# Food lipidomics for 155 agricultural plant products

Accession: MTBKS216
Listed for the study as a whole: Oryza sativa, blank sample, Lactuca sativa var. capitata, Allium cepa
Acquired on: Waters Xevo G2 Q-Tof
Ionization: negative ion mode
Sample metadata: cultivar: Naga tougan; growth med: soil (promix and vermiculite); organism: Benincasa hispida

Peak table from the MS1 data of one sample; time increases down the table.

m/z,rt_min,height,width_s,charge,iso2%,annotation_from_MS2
954.537,5.27,7.6e3,11,1,32,
937.793,5.27,6.0e3,8,-,-,
991.520,5.27,1.2e3,6,-,-,
1081.424,5.27,1.1e3,6,1,-,
1037.464,5.27,8.1e2,8,1,-,
888.683,5.29,6.9e3,7,1,17,
842.677,5.29,2.0e3,7,1,-,
939.896,5.29,1.8e3,8,-,-,
796.590,5.29,1.7e3,15,1,-,
1051.517,5.32,5.5e3,12,-,-,
988.567,5.32,1.3e3,10,1,-,
1053.521,5.34,3.6e3,11,1,-,
905.674,5.34,1.8e3,6,-,-,
977.559,5.34,1.7e3,8,1,-,
975.565,5.34,1.5e3,8,-,-,
878.652,5.34,9.1e2,8,-,-,
879.643,5.36,2.1e3,6,1,-,
995.557,5.36,1.0e3,10,1,-,
842.588,5.38,1.4e3,7,-,-,
998.554,5.39,1.1e3,5,-,-,
700.614,5.39,9.3e2,2,-,-,
717.601,5.40,1.0e3,4,-,-,
868.611,5.41,3.5e3,11,1,-,
997.557,5.41,1.9e3,8,-,-,
699.592,5.41,1.4e3,5,-,-,
873.685,5.41,1.0e3,3,-,-,
889.669,5.42,8.4e2,5,1,-,
682.600,5.43,2.9e3,5,1,-,
178.844,5.43,2.1e3,40,-,-,
922.635,5.43,8.0e2,5,-,-,
666.599,5.44,1.6e3,4,-,-,
824.665,5.44,1.4e3,4,1,-,
842.597,5.44,1.4e3,9,-,-,
704.584,5.44,9.3e2,5,1,-,
870.667,5.45,7.0e3,5,1,23,
712.612,5.45,4.0e3,4,-,-,
887.662,5.45,3.0e3,5,1,-,
666.606,5.45,1.5e3,4,1,-,
984.648,5.45,1.2e3,5,1,-,
860.640,5.46,3.2e3,5,1,56,
729.601,5.46,2.7e3,5,1,13,
826.588,5.46,1.9e3,4,1,-,
713.616,5.47,1.8e3,4,-,-,
702.584,5.47,1.8e3,5,1,-,
974.720,5.47,1.3e3,5,-,-,
765.619,5.48,2.4e3,4,1,-,
812.629,5.48,1.6e3,4,1,-,
843.595,5.48,9.1e2,9,-,-,
975.725,5.48,1.4e3,3,-,-,
869.614,5.49,2.1e3,8,-,-,
1049.730,5.49,1.2e3,3,-,-,
811.624,5.49,3.2e3,5,-,-,
795.591,5.50,1.1e3,3,-,-,
810.607,5.50,1.8e3,7,-,-,
180.839,5.50,8.8e2,3,-,-,
919.687,5.51,1.8e3,2,1,16,
800.618,5.51,8.2e2,2,-,-,
902.696,5.51,3.3e3,4,1,15,
559.475,5.51,2.7e3,3,1,-,
892.666,5.52,2.1e3,4,1,43,
879.642,5.52,1.7e3,5,1,-,
995.574,5.53,1.1e3,9,-,-,
798.605,5.54,1.0e4,6,1,-,PE 40:2; C45H86NO8P [M-H]-
856.690,5.54,8.3e2,5,1,-,
951.540,5.57,1.8e3,6,1,-,
988.558,5.57,8.2e2,6,-,-,
937.536,5.59,6.0e4,6,1,42,
954.529,5.59,4.7e3,6,1,48,
1051.516,5.59,3.6e3,6,1,68,
976.558,5.59,2.6e3,5,1,44,
975.565,5.59,1.5e3,5,-,-,
987.564,5.59,7.9e2,6,-,-,
927.508,5.60,2.2e3,6,1,54,
928.507,5.60,1.3e3,4,1,44,
999.562,5.60,1.1e3,8,1,-,
684.618,5.62,1.1e3,4,1,-,
561.490,5.64,9.5e2,6,-,-,
881.653,5.66,9.7e3,6,1,17,
871.628,5.66,2.1e3,7,1,-,
778.593,5.68,1.6e3,8,-,-,
726.629,5.71,4.2e4,7,1,15,C43H84NO7-
680.624,5.71,1.8e4,7,1,-,C42H83NO5 [M-H]-
743.619,5.71,1.6e4,8,1,-,
716.601,5.71,1.2e4,8,-,-,C42H83NO5 [M+Cl]-
840.604,5.71,9.9e3,8,1,25,
718.600,5.71,4.6e3,8,1,-,
1025.735,5.71,1.5e3,9,1,-,
794.621,5.71,8.1e2,7,-,-,
559.477,5.74,1.7e3,7,-,-,
916.713,5.77,8.5e3,7,1,-,C50H97NO10 [M+HCOO]-
423.423,5.77,5.4e3,5,1,-,
933.706,5.77,3.6e3,7,1,-,
824.623,5.78,9.2e3,7,1,-,PE 42:3; C47H88NO8P [M-H]-
906.687,5.78,3.7e3,7,-,-,
908.683,5.78,1.8e3,7,-,-,
1030.686,5.78,1.3e3,6,-,-,
968.677,5.78,8.4e2,7,-,-,
870.710,5.80,1.8e3,6,-,-,
981.725,5.80,1.2e3,5,1,-,
882.655,5.82,1.8e3,5,-,-,
495.481,5.83,2.6e3,4,-,-,
812.623,5.83,2.2e3,5,1,21,
870.627,5.83,1.6e3,26,1,-,
496.482,5.84,1.1e3,3,-,-,
1097.747,5.85,8.4e2,4,-,-,
1069.717,5.85,1.4e3,4,1,55,
669.456,5.85,9.7e2,11,1,-,
1079.745,5.87,5.8e3,4,1,25,
720.614,5.87,1.8e3,4,1,16,
158.976,5.87,1.3e3,17,-,-,
109.041,5.87,1.2e3,20,-,-,
871.637,5.87,1.2e3,6,-,-,
857.657,5.87,2.8e3,5,1,-,
698.635,5.87,9.1e2,3,-,-,
682.640,5.88,1.8e3,3,1,-,
1096.735,5.88,1.3e3,4,1,-,
745.635,5.88,4.3e3,5,1,12,
718.620,5.88,3.2e3,4,1,-,
800.622,5.88,8.9e2,3,-,-,
728.645,5.89,5.7e3,5,1,-,
842.620,5.89,2.8e3,4,1,-,
100.934,5.89,1.5e3,31,-,-,
938.547,5.90,9.4e2,4,-,-,
824.614,5.91,2.4e3,6,-,-,
915.686,5.92,9.5e2,5,-,-,
700.607,5.92,2.0e3,6,-,-,
898.707,5.92,1.8e3,5,1,40,
780.613,5.92,1.0e3,6,-,-,
888.671,5.92,1.0e3,6,1,-,
710.635,5.93,1.0e4,5,1,13,
664.633,5.93,1.7e3,4,-,-,
883.674,5.95,9.0e3,6,1,28,
740.646,5.95,4.2e3,5,1,-,
727.628,5.95,3.2e3,6,-,-,
1029.748,5.95,1.3e3,5,1,-,
730.616,5.96,2.7e3,6,1,36,
757.637,5.96,2.5e3,6,1,15,
694.637,5.96,2.0e3,4,1,-,
702.605,5.96,9.9e2,5,-,-,
854.625,5.97,1.6e3,6,1,-,
873.643,5.97,1.5e3,6,1,55,
874.640,5.98,1.0e3,7,1,-,
870.628,5.98,1.0e3,5,1,-,
1027.752,6.00,3.7e3,7,1,-,
176.846,6.00,1.6e3,5,-,-,
838.640,6.00,1.5e3,5,1,17,
180.842,6.00,9.6e2,7,-,-,
930.726,6.00,8.4e2,3,1,-,
845.652,6.03,9.1e2,4,-,-,
826.640,6.04,1.5e4,6,1,20,PE 42:2; C47H90NO8P [M-H]-
514.504,6.05,1.2e3,4,-,-,
983.737,6.05,9.1e2,7,1,34,
857.656,6.05,2.6e3,5,1,-,
764.615,6.07,2.0e3,14,1,24,
869.563,6.12,1.3e4,5,1,25,
712.651,6.12,2.5e3,6,1,-,
729.637,6.13,8.1e2,6,1,-,
1003.749,6.17,4.3e3,5,1,-,
1004.748,6.17,3.3e3,5,1,15,
859.671,6.18,7.5e3,5,1,26,
754.660,6.19,1.2e4,5,1,12,C45H88NO7-
708.654,6.19,5.1e3,5,1,12,
771.653,6.21,6.4e3,5,1,11,
744.632,6.21,5.7e3,6,1,45,
868.637,6.21,3.3e3,6,1,42,
806.625,6.21,8.9e2,5,-,-,
851.630,6.21,8.4e2,5,-,-,
724.649,6.21,8.1e2,5,-,-,
1029.765,6.24,2.2e3,3,1,34,
959.741,6.25,1.2e3,2,1,44,
870.552,6.25,9.8e2,3,-,-,
852.654,6.26,3.8e3,5,1,16,
870.622,6.26,1.1e3,4,-,-,
868.623,6.27,9.0e2,5,-,-,
841.655,6.28,1.3e3,4,-,-,
197.808,6.28,1.1e3,10,-,-,
886.691,6.29,1.5e3,3,-,-,
854.660,6.29,8.0e2,3,-,-,
869.570,6.29,1.5e3,5,-,-,
840.652,6.30,2.4e3,5,-,-,
195.812,6.30,9.1e2,10,-,-,
451.455,6.32,1.6e4,5,1,6,
869.557,6.32,1.1e3,4,1,-,
1057.760,6.34,1.6e3,6,-,-,
523.515,6.37,1.4e3,5,1,-,
746.647,6.37,1.1e3,4,-,-,
1441.921,6.38,1.8e3,11,-,-,
828.650,6.38,1.3e3,5,-,-,
1055.788,6.40,9.5e2,4,-,-,
773.663,6.40,9.4e2,5,-,-,
197.811,6.40,8.1e2,4,-,-,
871.640,6.40,7.9e2,6,-,-,
1442.925,6.41,1.5e3,9,1,28,
756.669,6.42,1.1e3,2,-,-,
755.655,6.42,1.3e3,4,-,-,
671.471,6.42,7.8e2,18,1,-,
1005.768,6.42,3.7e3,5,1,-,
176.846,6.42,1.2e3,3,-,-,
738.665,6.43,2.7e3,4,1,-,
768.674,6.44,1.3e3,2,1,-,
785.662,6.44,1.2e3,2,-,-,
1007.767,6.44,9.9e2,3,1,-,
728.642,6.44,8.3e2,2,-,-,
852.649,6.44,8.1e2,5,-,-,
158.976,6.48,1.3e3,12,-,-,
176.843,6.48,1.0e3,3,-,-,
855.671,6.52,3.4e3,6,-,-,
866.672,6.53,1.0e3,5,-,-,
854.668,6.54,6.9e3,6,-,-,PE 44:2; C49H94NO8P [M-H]-
856.673,6.54,1.3e3,6,1,-,
669.453,6.55,1.2e3,13,-,-,
176.845,6.56,1.3e3,11,-,-,
1441.925,6.57,9.4e2,4,-,-,
1032.782,6.57,1.7e3,5,1,-,
197.809,6.57,1.2e3,9,-,-,
178.844,6.58,2.2e3,5,-,-,
1031.781,6.59,2.3e3,5,-,-,
1443.936,6.59,2.2e3,12,-,-,
180.842,6.60,9.4e2,5,-,-,
465.471,6.61,1.4e3,5,1,-,
888.704,6.63,1.5e3,5,-,-,
195.812,6.63,1.2e3,1,-,-,
109.041,6.63,9.7e2,4,-,-,
1445.935,6.63,8.5e2,2,-,-,
887.702,6.65,2.7e3,5,-,-,
1444.940,6.66,2.1e3,9,-,-,
782.698,6.67,1.1e3,2,-,-,
669.453,6.67,9.0e2,8,1,53,
799.690,6.69,8.2e2,4,-,-,
158.976,6.70,1.5e3,9,-,-,
100.934,6.73,1.5e3,17,-,-,
881.688,6.74,1.4e3,5,-,-,
880.685,6.75,2.7e3,6,-,-,
671.468,6.77,8.4e2,6,1,-,
180.839,6.78,1.1e3,3,-,-,
868.687,6.79,2.2e3,5,1,-,
176.843,6.80,1.1e3,2,-,-,
937.533,6.82,9.8e2,3,1,38,
1446.960,6.82,1.5e3,10,-,-,
1033.800,6.82,1.0e3,4,1,39,
868.675,6.83,1.1e3,3,-,-,
479.486,6.87,1.6e4,5,1,7,
195.813,6.87,1.3e3,4,-,-,
1445.958,6.89,1.7e3,10,-,-,
862.623,6.93,1.1e4,5,1,23,
178.843,6.98,1.6e3,15,-,-,
882.701,7.01,5.6e3,6,1,-,
884.709,7.04,1.0e3,4,1,-,
671.466,7.04,8.3e2,7,-,-,
197.808,7.09,1.1e3,11,-,-,
649.611,7.10,1.2e3,2,-,-,
195.810,7.11,9.2e2,2,-,-,
1421.959,7.11,9.0e2,8,-,-,
1447.964,7.11,8.8e2,7,-,-,
1447.980,7.11,9.3e2,6,-,-,
794.630,7.12,8.3e2,7,-,-,
493.501,7.12,1.6e3,4,-,-,
680.554,7.13,9.6e2,3,-,-,
180.841,7.21,8.8e2,3,-,-,
818.596,7.24,7.8e2,4,-,-,
896.718,7.25,9.7e2,3,-,-,
507.517,7.38,9.0e3,5,1,9,
197.808,7.38,1.2e3,14,-,-,
176.843,7.42,1.2e3,17,-,-,
669.453,7.49,1.0e3,13,-,-,
671.471,7.49,8.3e2,13,-,-,
669.463,7.51,8.3e2,2,1,-,
937.539,7.53,8.5e2,5,-,-,
195.812,7.54,8.8e2,13,-,-,
943.771,7.55,9.5e2,4,1,-,
180.840,7.55,8.0e2,6,-,-,
109.040,7.56,8.7e2,6,-,-,
677.648,7.57,3.7e3,5,1,-,
178.843,7.58,2.1e3,56,-,-,
669.455,7.59,1.7e3,9,1,-,
693.452,7.60,1.1e3,9,-,-,
521.531,7.61,1.3e3,4,1,21,
180.841,7.63,8.6e2,6,-,-,
671.468,7.65,1.2e3,5,-,-,
695.474,7.66,8.1e2,8,-,-,
178.841,7.67,1.5e3,2,-,-,
195.811,7.74,1.0e3,5,-,-,
197.810,7.76,1.4e3,6,-,-,
693.456,7.80,9.5e2,1,-,-,
535.548,7.84,6.2e3,4,1,-,
748.621,7.85,8.8e3,8,-,-,
749.625,7.87,5.1e3,7,1,5,
197.810,7.88,1.5e3,11,-,-,
109.041,7.96,1.3e3,7,-,-,
705.681,7.97,4.2e3,6,-,-,
180.843,7.98,9.7e2,2,-,-,
706.685,8.00,2.5e3,5,-,-,
158.978,8.02,1.1e3,3,-,-,
176.841,8.16,1.1e3,3,-,-,
158.978,8.19,1.1e3,3,-,-,
197.807,8.19,8.6e2,5,-,-,
719.690,8.19,7.8e2,2,-,-,
669.455,8.25,1.0e3,31,-,-,
195.811,8.25,8.7e2,16,-,-,
563.580,8.33,3.0e3,5,-,-,
176.845,8.33,9.8e2,12,-,-,
671.468,8.34,1.0e3,8,-,-,
564.580,8.35,1.4e3,5,-,-,
733.711,8.41,5.2e3,5,1,-,
197.810,8.41,1.2e3,15,-,-,
197.808,8.42,1.0e3,6,-,-,
669.454,8.43,9.2e2,6,-,-,
195.812,8.43,9.1e2,12,-,-,
735.719,8.43,8.3e2,5,-,-,
671.469,8.44,8.6e2,9,1,-,
176.844,8.45,1.3e3,9,-,-,
158.976,8.55,1.4e3,16,-,-,
180.840,8.71,9.9e2,12,-,-,
109.039,8.73,8.4e2,2,-,-,
197.809,8.76,8.2e2,18,-,-,
591.609,8.85,1.5e3,6,1,-,
671.465,8.85,9.2e2,18,-,-,
761.739,8.90,3.2e3,6,1,-,
176.845,8.96,1.2e3,16,-,-,
197.809,9.02,8.1e2,12,-,-,
180.839,9.03,9.1e2,3,-,-,
669.450,9.06,1.3e3,21,-,-,
109.040,9.07,1.3e3,1,-,-,
158.975,9.09,1.2e3,3,-,-,
671.456,9.13,8.2e2,3,-,-,
693.451,9.15,8.2e2,5,-,-,
671.468,9.17,7.8e2,4,-,-,
158.976,9.18,1.4e3,23,-,-,
180.839,9.20,8.0e2,5,-,-,
180.841,9.22,9.0e2,9,-,-,
176.843,9.22,1.5e3,3,-,-,
180.842,9.26,8.6e2,4,-,-,
975.816,9.27,1.2e3,9,-,-,
974.812,9.29,1.6e3,7,-,-,
937.537,9.31,7.8e2,3,-,-,
671.470,9.35,7.9e2,11,-,-,
180.840,9.36,7.8e2,2,-,-,
197.808,9.37,1.1e3,10,-,-,
180.841,9.38,7.8e2,8,-,-,
693.451,9.47,8.8e2,6,-,-,
176.845,9.49,1.3e3,24,-,-,
937.541,9.50,9.5e2,1,1,35,
109.040,9.51,8.2e2,6,-,-,
197.810,9.54,9.2e2,2,-,-,
669.452,9.54,1.1e3,9,-,-,
100.935,9.55,1.1e3,4,-,-,
144.880,9.58,8.0e2,1,-,-,
180.839,9.63,8.8e2,4,-,-,
693.448,9.67,8.6e2,3,1,-,
669.448,9.71,8.9e2,4,-,-,
1002.844,9.73,1.0e3,8,-,-,
180.840,9.75,1.1e3,9,-,-,
1003.844,9.75,7.9e2,4,-,-,
1003.849,9.77,8.2e2,4,-,-,
671.462,9.78,1.0e3,9,-,-,
299.203,9.79,9.9e2,3,-,-,
109.040,9.84,9.3e2,6,-,-,
195.812,9.84,9.1e2,2,-,-,
176.845,9.84,1.1e3,10,-,-,
669.451,9.88,1.2e3,12,1,-,
100.934,9.89,1.6e3,3,-,-,
178.843,9.97,1.9e3,100,-,-,
671.468,9.97,9.8e2,5,-,-,
176.843,9.99,1.3e3,11,-,-,
669.448,10.01,9.7e2,6,-,-,
938.538,10.02,1.0e3,4,-,-,
951.521,10.07,1.8e3,3,1,45,
937.533,10.07,3.8e3,3,1,37,
176.842,10.10,1.5e3,3,-,-,
180.840,10.14,9.1e2,19,-,-,
671.469,10.15,1.0e3,18,-,-,
669.450,10.19,9.9e2,10,1,-,
176.844,10.20,1.2e3,18,-,-,
693.452,10.27,8.0e2,3,-,-,
180.841,10.41,8.5e2,4,-,-,
180.841,10.47,8.0e2,2,-,-,
671.469,10.48,9.8e2,7,-,-,
176.844,10.50,1.3e3,9,-,-,
197.808,10.52,8.4e2,5,-,-,
109.040,10.53,1.1e3,16,-,-,
180.840,10.56,9.7e2,2,-,-,
176.846,10.61,1.1e3,3,-,-,
176.843,10.65,1.1e3,3,-,-,
693.448,10.69,7.8e2,3,-,-,
176.841,10.74,1.2e3,2,-,-,
671.470,10.75,8.3e2,5,-,-,
669.455,10.77,1.1e3,24,-,-,
180.841,10.93,1.0e3,2,-,-,
176.844,10.95,1.1e3,22,-,-,
109.040,10.98,9.1e2,8,-,-,
937.537,10.99,1.0e3,2,-,-,
938.535,10.99,1.0e3,2,1,-,
180.842,11.01,8.1e2,2,-,-,
671.472,11.11,8.5e2,4,-,-,
180.841,11.12,8.2e2,9,-,-,
178.843,11.18,2.0e3,90,-,-,
180.841,11.24,9.2e2,16,-,-,
669.456,11.35,8.2e2,9,-,-,
100.933,11.36,1.3e3,2,-,-,
176.845,11.39,1.4e3,28,-,-,
